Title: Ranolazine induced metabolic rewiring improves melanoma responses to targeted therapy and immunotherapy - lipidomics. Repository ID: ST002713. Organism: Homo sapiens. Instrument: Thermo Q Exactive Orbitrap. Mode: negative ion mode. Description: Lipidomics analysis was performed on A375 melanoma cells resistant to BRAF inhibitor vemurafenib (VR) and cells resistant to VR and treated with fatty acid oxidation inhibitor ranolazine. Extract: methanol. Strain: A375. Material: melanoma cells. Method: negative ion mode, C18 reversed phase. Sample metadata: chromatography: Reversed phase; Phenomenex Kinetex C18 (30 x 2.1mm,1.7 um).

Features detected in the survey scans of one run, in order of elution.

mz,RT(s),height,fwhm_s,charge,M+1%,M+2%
255.2474,253,2.5e4,3,-,-,-
465.4685,253,2.3e4,3,-,-,-
545.2971,253,3.0e4,7,-,-,-
421.2102,253,3.0e4,3,-,-,-
255.2200,253,2.6e4,3,-,-,-
633.6206,254,2.6e4,4,-,-,-
256.2003,254,2.6e4,10,-,-,-
340.2040,254,2.6e4,4,-,-,-
501.3081,254,2.5e4,5,-,-,-
547.2765,254,2.4e4,2,-,-,-
794.5467,254,2.5e4,3,-,-,-
290.9696,254,2.2e4,3,-,-,-
397.2602,255,2.3e4,3,-,-,-
191.1074,255,2.6e4,6,-,-,-
371.2448,256,2.8e4,5,-,-,-
453.2353,256,3.1e4,10,-,-,-
451.4530,256,2.6e4,6,-,-,-
487.2925,256,2.3e4,3,-,-,-
375.1820,256,2.7e4,3,-,-,-
561.2922,256,2.3e4,5,-,-,-
375.2943,257,3.7e4,24,-,-,-
243.9534,257,3.0e4,6,-,-,-
435.2611,258,3.5e4,30,-,-,-
311.1145,258,3.4e4,28,-,-,-
318.1647,258,2.7e4,9,-,-,-
191.8579,258,3.2e4,4,-,-,-
633.6202,258,2.7e4,3,-,-,-
190.8589,258,2.7e4,5,-,-,-
189.0400,258,2.5e4,4,-,-,-
261.1349,258,3.0e4,6,-,-,-
559.2759,258,2.3e4,5,-,-,-
509.3628,259,3.7e4,28,-,-,-
467.3750,259,3.4e4,32,-,-,-
490.1309,259,3.5e4,14,-,-,-
390.2951,259,3.1e4,5,-,-,-
134.8937,259,1.2e5,9,-,-,-
156.9803,259,7.4e4,11,-,-,-
161.9129,259,6.1e4,38,-,-,-
201.8018,259,3.3e4,18,-,-,-
311.1871,259,2.6e4,6,-,-,-
411.2396,259,2.6e4,4,-,-,-
136.8907,260,4.7e4,11,-,-,-
391.3172,260,2.9e4,13,-,-,-
411.3126,260,2.7e4,2,-,-,-
1430.0144,260,6.6e4,2,1,75,-
513.2700,260,3.0e4,25,-,-,-
744.5564,261,1.6e5,4,1,43,-
742.5410,261,1.5e5,5,1,44,-
750.5458,261,1.2e5,4,1,47,-
722.5146,261,9.9e4,4,1,49,-
1403.9982,261,8.8e4,2,1,83,-
846.6233,261,8.5e4,4,-,-,-
716.5253,261,8.0e4,5,1,53,-
764.5229,261,7.5e4,5,-,-,-
774.5449,261,6.4e4,3,1,58,-
159.9781,261,5.5e4,9,-,-,-
788.5502,261,5.1e4,7,-,-,-
868.6095,261,5.1e4,5,-,-,-
820.5604,261,4.1e4,4,-,-,-
830.5942,261,4.0e4,2,-,-,-
819.5528,261,4.0e4,5,-,-,-
655.5533,261,3.9e4,2,-,-,-
740.5261,261,3.6e4,2,-,-,-
700.5301,261,3.5e4,3,-,-,-
547.3133,261,2.9e4,28,-,-,-
419.2663,261,2.9e4,13,-,-,-
375.2396,261,2.8e4,24,-,-,-
199.8047,261,1.6e5,29,-,-,-
844.6091,261,1.5e5,4,1,50,-
885.5519,261,1.4e5,5,1,54,-
821.5680,261,1.2e5,6,1,52,-
748.5293,261,1.2e5,5,1,47,-
816.5782,261,1.1e5,5,1,61,-
792.5818,261,1.1e5,5,1,53,-
790.5642,261,8.8e4,5,1,45,-
747.5193,261,6.8e4,5,-,-,-
746.5144,261,6.2e4,4,-,-,-
795.5507,261,6.1e4,5,1,69,-
776.5594,261,5.9e4,4,-,-,-
804.5782,261,5.8e4,5,-,-,-
847.5833,261,5.7e4,5,1,54,-
866.5938,261,5.5e4,4,-,-,-
842.5936,261,5.5e4,5,-,-,-
761.5853,261,5.5e4,5,-,-,-
794.5449,261,5.4e4,5,-,-,-
160.9731,261,4.8e4,10,-,-,-
840.5783,261,4.3e4,3,-,-,-
793.5322,261,4.1e4,4,-,-,-
871.6940,261,4.1e4,2,-,-,-
160.8412,261,3.6e4,26,-,-,-
397.2601,261,3.3e4,24,-,-,-
374.1914,261,2.9e4,5,-,-,-
461.2045,261,3.5e4,27,-,-,-
295.1556,261,3.2e4,11,-,-,-
197.1544,261,2.8e4,12,-,-,-
242.1116,261,2.4e4,6,-,-,-
239.2018,261,2.4e4,4,-,-,-
487.2925,262,3.0e4,24,-,-,-
281.1251,262,2.4e4,5,-,-,-
371.1359,262,2.9e4,3,-,-,-
535.2770,262,2.7e4,5,-,-,-
507.2822,263,3.4e4,35,-,-,-
575.3088,263,3.1e4,25,-,-,-
478.2536,263,2.9e4,15,-,-,-
319.1404,263,3.8e4,33,-,-,-
455.2659,263,3.5e4,33,-,-,-
475.2924,263,3.5e4,36,-,-,-
417.1926,263,3.4e4,26,-,-,-
449.2950,263,3.3e4,6,-,-,-
403.1622,263,3.1e4,9,-,-,-
255.8225,263,3.0e4,13,-,-,-
363.1672,263,2.5e4,14,-,-,-
441.3231,264,2.9e4,7,-,-,-
492.1275,264,4.3e4,15,-,-,-
194.0490,264,3.6e4,21,-,-,-
463.2567,264,3.6e4,45,-,-,-
537.4899,264,3.5e4,26,-,-,-
512.2362,264,3.4e4,22,-,-,-
425.2918,264,3.2e4,10,-,-,-
393.2143,264,3.2e4,26,-,-,-
465.2358,264,2.9e4,7,-,-,-
225.1861,264,2.9e4,18,-,-,-
413.2916,264,2.9e4,3,-,-,-
191.8579,264,2.9e4,13,-,-,-
191.1074,264,2.8e4,14,-,-,-
509.4218,264,2.5e4,3,-,-,-
427.1982,265,4.7e4,63,-,-,-
256.2002,265,3.1e4,23,-,-,-
299.0777,265,2.9e4,4,-,-,-
543.2819,265,2.7e4,15,-,-,-
131.0704,265,2.4e4,5,-,-,-
466.1940,265,2.9e4,24,-,-,-
579.5370,265,2.8e4,17,-,-,-
181.0865,265,2.5e4,8,-,-,-
292.0259,266,5.2e4,27,-,-,-
297.0986,266,3.3e4,33,-,-,-
257.8197,266,3.0e4,12,-,-,-
243.9534,266,2.6e4,3,-,-,-
274.1383,266,3.3e4,39,-,-,-
411.3125,266,2.8e4,20,-,-,-
279.2336,266,2.7e4,11,-,-,-
358.1964,266,2.7e4,6,-,-,-
301.1447,266,2.7e4,3,-,-,-
159.1019,266,2.6e4,7,-,-,-
573.3295,266,2.5e4,5,-,-,-
557.2976,266,2.4e4,6,-,-,-
257.2127,266,3.0e4,23,-,-,-
204.9729,266,3.0e4,20,-,-,-
267.1972,266,2.5e4,3,-,-,-
522.2202,266,2.5e4,5,-,-,-
255.2474,266,2.2e4,3,-,-,-
261.1348,267,3.5e4,25,-,-,-
531.2445,267,2.9e4,6,-,-,-
250.1452,267,2.8e4,9,-,-,-
330.1649,267,3.1e4,24,-,-,-
431.2658,267,2.5e4,4,-,-,-
232.9755,268,7.6e4,25,-,-,-
501.3080,268,3.1e4,21,-,-,-
492.2094,268,2.5e4,4,-,-,-
371.2808,268,2.4e4,3,-,-,-
297.2076,268,3.4e4,20,-,-,-
441.2866,268,3.2e4,26,-,-,-
499.2923,268,3.2e4,18,-,-,-
371.1357,268,3.1e4,9,-,-,-
245.0670,268,2.9e4,7,-,-,-
239.2019,268,2.8e4,10,-,-,-
391.2348,268,2.7e4,13,-,-,-
415.1618,268,2.6e4,8,-,-,-
315.2182,268,2.6e4,3,-,-,-
273.1712,268,2.4e4,4,-,-,-
233.1548,268,2.4e4,3,-,-,-
229.0256,268,2.3e4,3,-,-,-
450.1987,268,2.9e4,23,-,-,-
374.1915,268,2.8e4,3,-,-,-
212.1291,268,2.4e4,5,-,-,-
311.1869,269,2.7e4,2,-,-,-
529.2645,269,3.9e4,33,-,-,-
552.2671,269,3.1e4,24,-,-,-
391.3169,269,2.8e4,6,-,-,-
431.2660,269,3.2e4,4,-,-,-
451.4530,269,3.0e4,22,-,-,-
483.3702,270,2.4e4,5,-,-,-
403.2711,270,2.4e4,2,-,-,-
395.3535,270,2.4e4,3,-,-,-
290.9695,270,3.7e4,27,-,-,-
471.2969,270,2.5e4,5,-,-,-
340.2945,270,2.4e4,5,-,-,-
547.2764,271,3.7e4,28,-,-,-
550.2514,271,2.7e4,6,-,-,-
304.0867,271,2.7e4,19,-,-,-
246.1068,271,2.5e4,2,-,-,-
524.2360,271,2.5e4,5,-,-,-
545.2596,271,2.6e4,2,-,-,-
288.0313,271,8.2e4,64,-,-,-
419.2664,271,2.7e4,3,-,-,-
272.1228,271,2.5e4,4,-,-,-
207.1389,272,4.3e4,51,-,-,-
277.0673,272,4.2e4,21,-,-,-
407.1943,272,3.3e4,24,-,-,-
633.6204,272,2.9e4,19,-,-,-
